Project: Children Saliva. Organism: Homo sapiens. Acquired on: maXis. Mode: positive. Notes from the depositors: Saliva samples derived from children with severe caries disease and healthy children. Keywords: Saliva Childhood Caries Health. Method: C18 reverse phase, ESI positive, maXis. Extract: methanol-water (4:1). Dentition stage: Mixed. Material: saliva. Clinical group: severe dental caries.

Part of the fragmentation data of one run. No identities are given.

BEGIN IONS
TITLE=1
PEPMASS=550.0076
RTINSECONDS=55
115.9584 54
133.9698 27
234.8084 15
254.0257 13
298.9130 15
320.7441 12
321.9305 10
339.1931 11
344.8478 19
346.8424 8
360.9389 16
389.1979 7
413.9157 14
449.9594 7
451.9484 7
454.9377 6
471.5783 6
477.7973 13
482.4829 4
506.1251 7
526.9292 18
526.9921 100
527.4888 24
527.9916 14
534.8790 8
538.5001 21
539.0040 10
END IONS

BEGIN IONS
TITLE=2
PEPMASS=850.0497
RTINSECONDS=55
287.9113 9
292.9401 5
324.0423 9
328.9683 4
355.3776 8
386.8051 6
493.0562 3
543.9511 7
555.7678 2
563.9525 6
583.2819 8
583.9809 3
657.9843 6
675.9893 25
681.6447 8
682.5523 4
708.1391 2
750.6465 9
807.6815 6
807.8812 7
808.0016 100
808.9126 5
809.0161 16
809.0751 6
809.3959 9
810.1177 2
813.5591 5
850.0411 65
END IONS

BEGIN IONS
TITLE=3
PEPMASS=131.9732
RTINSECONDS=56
90.9140 6
113.0598 10
113.0785 8
113.9650 100
114.0599 8
114.9647 5
131.9722 12
END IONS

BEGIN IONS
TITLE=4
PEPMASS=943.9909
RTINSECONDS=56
363.0551 11
394.0918 18
411.6977 4
720.4530 10
748.9428 16
753.7859 20
783.8875 6
873.0488 16
923.0054 8
928.0735 2
944.0038 100
END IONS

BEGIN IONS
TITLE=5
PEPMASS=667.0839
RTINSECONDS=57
227.9259 4
228.9067 4
229.9279 7
286.9230 6
290.9428 10
291.9382 5
300.8229 5
309.9459 5
334.9325 3
351.9521 5
393.9862 3
397.9663 4
402.7210 4
409.8778 5
413.9811 4
427.9965 3
455.9978 3
475.9918 5
477.9919 8
478.9850 3
518.0052 4
538.9240 5
539.9960 13
540.0300 7
588.8318 2
602.0284 4
618.3518 4
621.8513 4
622.0292 100
623.0265 20
624.0223 6
END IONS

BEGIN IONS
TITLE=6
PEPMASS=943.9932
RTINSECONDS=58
429.9474 7
445.3633 12
523.7221 6
523.8697 1
535.8731 6
783.8680 4
787.7615 7
833.8214 4
921.9917 5
943.9835 100
END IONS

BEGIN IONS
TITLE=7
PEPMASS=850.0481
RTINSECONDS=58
335.9458 3
339.0056 4
389.9841 5
431.9364 5
451.9490 3
470.7265 3
518.7429 5
523.9376 4
563.9876 6
588.4465 11
655.9810 10
673.9601 8
675.9686 30
678.0222 10
695.9845 4
717.6829 5
807.9997 100
809.0192 11
810.0502 4
814.1287 4
850.0485 30
END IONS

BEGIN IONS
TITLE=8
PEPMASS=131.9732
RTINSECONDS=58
102.9499 16
113.9625 100
END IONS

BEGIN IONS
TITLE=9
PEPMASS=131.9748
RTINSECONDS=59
88.0144 16
113.0590 36
113.9629 100
113.9865 3
114.9639 9
131.9727 65
END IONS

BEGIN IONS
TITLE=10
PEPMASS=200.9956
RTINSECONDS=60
98.0024 23
115.9765 24
141.9583 24
158.9611 100
159.0041 27
159.1711 12
159.9715 30
160.9460 16
176.9744 24
177.9773 51
178.1746 6
179.9866 17
END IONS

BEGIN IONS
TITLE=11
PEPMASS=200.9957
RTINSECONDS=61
114.9694 28
115.9792 24
124.9671 8
128.9517 73
135.9477 42
141.1278 63
141.9292 58
141.9525 43
155.9854 8
158.9566 100
159.9388 56
159.9678 37
176.9525 24
182.9642 37
182.9801 41
183.9551 28
185.2197 5
END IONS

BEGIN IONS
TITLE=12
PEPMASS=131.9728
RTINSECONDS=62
113.0619 17
113.9639 100
114.9632 14
131.9731 36
END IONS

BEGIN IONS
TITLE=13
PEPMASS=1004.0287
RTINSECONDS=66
320.9201 12
331.8299 13
691.8214 12
825.7498 13
890.2916 19
922.0139 13
932.0247 11
943.9865 100
944.4329 3
945.0012 29
958.9615 7
END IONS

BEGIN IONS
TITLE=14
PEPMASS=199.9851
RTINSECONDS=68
90.9480 5
93.0693 18
96.9618 12
114.9450 15
116.9816 20
117.9306 13
128.9268 14
137.9619 12
141.9598 12
158.9604 100
159.9683 8
176.0138 12
176.9650 7
177.9532 18
177.9803 29
178.9760 13
182.9604 27
188.9361 11
190.0461 11
191.1041 18
END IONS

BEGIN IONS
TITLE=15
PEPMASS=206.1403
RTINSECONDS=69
76.0772 12
128.9375 13
128.9479 14
165.0856 21
169.9763 13
170.0042 13
170.1117 18
181.9460 13
186.9273 16
187.1143 14
188.0317 15
206.1411 100
END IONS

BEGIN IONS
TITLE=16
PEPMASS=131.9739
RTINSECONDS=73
113.0601 3
113.9632 100
114.9623 16
END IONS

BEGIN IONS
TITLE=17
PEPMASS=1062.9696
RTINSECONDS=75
319.9388 23
344.8574 11
434.9774 18
495.0056 18
659.2176 4
677.9894 17
769.6494 11
771.9940 15
772.5667 8
789.9106 11
789.9864 11
790.8115 13
791.0028 15
815.4672 6
815.6943 7
833.9065 12
881.5840 6
898.4984 7
977.9429 17
995.9429 18
996.9944 11
1003.0129 5
1020.9642 4
1022.8767 8
1039.8942 8
1039.9420 100
1040.0481 25
1040.0999 12
1040.9630 25
1062.9708 9
END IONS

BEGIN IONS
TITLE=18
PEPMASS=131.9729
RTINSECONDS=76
86.0979 42
113.0493 16
113.9623 100
114.0885 4
116.8880 3
131.9761 39
END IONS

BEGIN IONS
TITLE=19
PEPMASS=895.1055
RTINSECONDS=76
183.9550 21
245.9350 21
265.1899 16
472.9709 16
543.9641 15
566.6453 11
583.9579 13
624.6816 16
657.7653 10
675.9861 16
725.5316 13
768.5064 10
807.9996 68
809.0106 16
850.0555 100
854.9822 5
858.7014 10
865.1152 13
893.3371 19
END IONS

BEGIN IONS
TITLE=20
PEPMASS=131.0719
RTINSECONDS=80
84.9588 9
89.0546 2
89.9621 14
113.9631 100
END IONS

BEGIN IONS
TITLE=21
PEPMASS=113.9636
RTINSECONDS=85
95.9709 16
113.9621 100
END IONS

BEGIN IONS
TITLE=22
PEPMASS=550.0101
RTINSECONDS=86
115.9638 15
120.9587 20
190.9544 3
221.9469 9
248.9523 20
277.9321 14
320.9109 13
349.9736 10
376.8378 12
451.9688 13
500.9933 15
509.4668 14
518.0186 20
525.9976 16
526.5081 10
526.9211 19
526.9895 100
527.4963 19
528.4847 28
528.9874 15
529.4763 5
530.4985 4
533.0497 17
537.5046 3
538.4964 25
538.5184 25
545.8966 9
545.9547 11
548.0053 14
548.0446 12
550.0108 23
END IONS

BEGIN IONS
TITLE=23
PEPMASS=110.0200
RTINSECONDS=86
77.9987 27
87.0068 60
90.0059 25
96.0106 31
96.1021 11
99.0132 35
101.1286 3
102.0284 28
110.0197 100
END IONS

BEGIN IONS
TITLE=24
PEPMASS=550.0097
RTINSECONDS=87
115.9595 42
133.9685 10
166.0303 19
166.9363 16
167.9414 20
250.9121 11
260.0383 10
272.9190 7
282.8817 11
319.9316 8
320.9205 11
321.0621 12
328.9679 16
329.8480 12
330.9606 12
331.0105 17
341.8895 15
361.9327 10
372.7437 8
454.9343 13
468.9276 17
478.3516 11
497.5192 10
499.8283 7
508.0168 13
508.3647 9
508.9861 22
526.9930 100
527.4934 81
527.9995 17
533.9931 11
538.4955 22
539.0123 18
540.0097 12
540.4965 11
545.9808 9
END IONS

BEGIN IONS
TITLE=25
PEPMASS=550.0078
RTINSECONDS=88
95.0078 25
96.0119 19
113.9633 21
117.9613 28
229.9199 11
270.9906 22
319.9462 17
321.9221 15
370.7693 14
394.9677 10
431.9530 17
434.3177 9
448.1156 16
448.7342 12
449.9390 15
452.9407 19
485.8184 28
487.0999 19
502.7739 9
508.0815 30
508.9746 43
509.1094 19
511.9145 14
525.9669 13
526.9954 100
527.5016 36
527.9652 4
528.0065 16
529.4954 22
529.6206 7
534.0502 6
538.4965 44
538.9926 18
END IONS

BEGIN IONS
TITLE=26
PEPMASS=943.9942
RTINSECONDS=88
396.9810 13
497.8359 13
526.7639 7
638.1811 9
645.6050 12
685.4251 4
729.8636 6
737.0846 15
768.1628 14
779.6696 13
795.5583 9
940.6185 5
943.9872 100
END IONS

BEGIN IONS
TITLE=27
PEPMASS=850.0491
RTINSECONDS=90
167.9335 10
175.9886 13
227.9234 4
299.9417 4
339.9603 8
411.9399 6
424.7312 5
448.2644 10
452.9471 5
455.9420 9
502.9867 7
543.9774 6
544.9729 7
556.8798 7
563.9719 11
655.9762 15
675.9869 7
695.9894 12
735.9556 6
757.7845 6
778.2848 7
808.0015 100
808.9035 6
808.9984 30
811.1530 4
837.0965 3
850.0439 61
END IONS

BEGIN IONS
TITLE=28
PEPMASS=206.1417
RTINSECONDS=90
102.0540 17
145.9283 23
163.9428 16
165.9876 10
176.9744 23
186.9511 9
188.1380 16
206.1410 100
END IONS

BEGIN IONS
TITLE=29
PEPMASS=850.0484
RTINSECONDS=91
164.9564 8
236.9577 8
245.9883 7
269.9299 7
308.9870 12
324.9116 8
425.3816 9
466.2164 8
484.1245 10
495.9515 6
544.6758 7
544.9245 5
545.3400 7
628.4194 5
642.8517 8
655.9699 18
675.9969 18
706.9489 9
716.0023 6
785.0300 3
807.9957 100
808.9980 27
850.0522 48
END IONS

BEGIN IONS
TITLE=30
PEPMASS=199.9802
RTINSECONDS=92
96.9611 32
97.9694 44
112.9451 44
114.9701 23
115.9764 48
128.9464 10
129.9508 38
141.1281 30
145.9410 28
158.0012 46
158.9613 100
160.9608 29
177.9839 35
182.9620 48
199.9825 38
END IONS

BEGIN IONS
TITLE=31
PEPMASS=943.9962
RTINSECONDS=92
556.8492 9
764.6208 8
797.7177 10
846.7014 10
863.4852 7
918.7570 11
930.0015 2
944.0007 100
END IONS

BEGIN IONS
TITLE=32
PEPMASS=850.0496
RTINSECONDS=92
248.9080 5
299.9319 10
317.9522 4
320.9319 7
339.9312 10
351.8969 10
368.9718 6
411.9578 15
415.9127 11
431.9401 7
431.9646 11
451.9461 9
471.9566 4
525.1169 5
541.9644 11
543.9675 10
553.9919 10
676.0032 9
676.9807 5
695.9710 8
704.8351 5
707.4595 3
708.2544 3
709.0463 5
709.6119 4
726.6701 7
790.0035 12
790.9884 9
808.0000 100
808.1640 3
808.9868 7
837.2736 8
850.0565 77
END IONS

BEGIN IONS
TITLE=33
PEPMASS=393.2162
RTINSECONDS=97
191.9611 19
207.1026 22
208.0951 22
219.0817 26
251.0944 18
254.1477 21
261.0372 32
263.0846 21
283.1520 41
284.1575 19
291.9836 34
309.1888 16
311.1602 100
327.1717 10
329.1838 30
330.2169 4
347.1850 17
352.1858 22
370.2156 19
END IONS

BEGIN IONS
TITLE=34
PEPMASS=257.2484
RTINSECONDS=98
111.1294 100
111.9963 12
151.0693 84
165.0959 65
201.9757 54
213.9954 63
227.1028 79
239.1180 71
246.0142 63
END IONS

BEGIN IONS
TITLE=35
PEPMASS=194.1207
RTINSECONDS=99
126.9535 18
153.9525 14
164.9862 7
194.1171 100
END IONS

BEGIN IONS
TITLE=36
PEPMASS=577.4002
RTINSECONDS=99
224.9847 100
225.9911 35
237.0246 32
238.9657 43
238.9997 75
254.9999 37
256.0161 43
256.9590 20
256.9824 51
271.9908 40
272.9738 34
309.0792 29
326.0656 58
328.0958 22
339.0884 24
340.0958 20
388.7489 59
390.8946 40
394.1844 19
402.0163 22
424.1930 28
425.2068 20
509.3116 68
511.6210 7
535.0425 12
537.7535 16
546.5616 42
556.6405 27
END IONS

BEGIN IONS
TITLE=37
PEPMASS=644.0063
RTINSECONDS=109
259.8417 32
267.0334 16
286.9617 20
326.9693 20
327.0502 14
397.7653 18
416.8793 23
418.7432 21
421.1819 16
466.7213 25
541.3873 23
542.4564 39
572.8747 11
587.1302 11
612.4310 34
619.9106 13
644.0094 100
END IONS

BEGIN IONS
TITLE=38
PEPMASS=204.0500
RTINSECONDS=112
100.9370 11
101.0597 12
104.0665 20
114.9693 6
128.9521 11
132.0624 8
141.9717 12
144.9901 13
154.9879 8
168.0974 8
170.1329 8
184.9704 6
185.9774 8
186.9550 27
187.0195 34
187.1374 3
193.9314 5
204.0502 100
END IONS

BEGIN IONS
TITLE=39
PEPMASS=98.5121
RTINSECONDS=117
87.0038 12
87.5046 15
89.5085 27
90.5079 10
98.5127 100
END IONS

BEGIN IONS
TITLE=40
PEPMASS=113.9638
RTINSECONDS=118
90.9479 13
100.9426 5
113.9641 100
END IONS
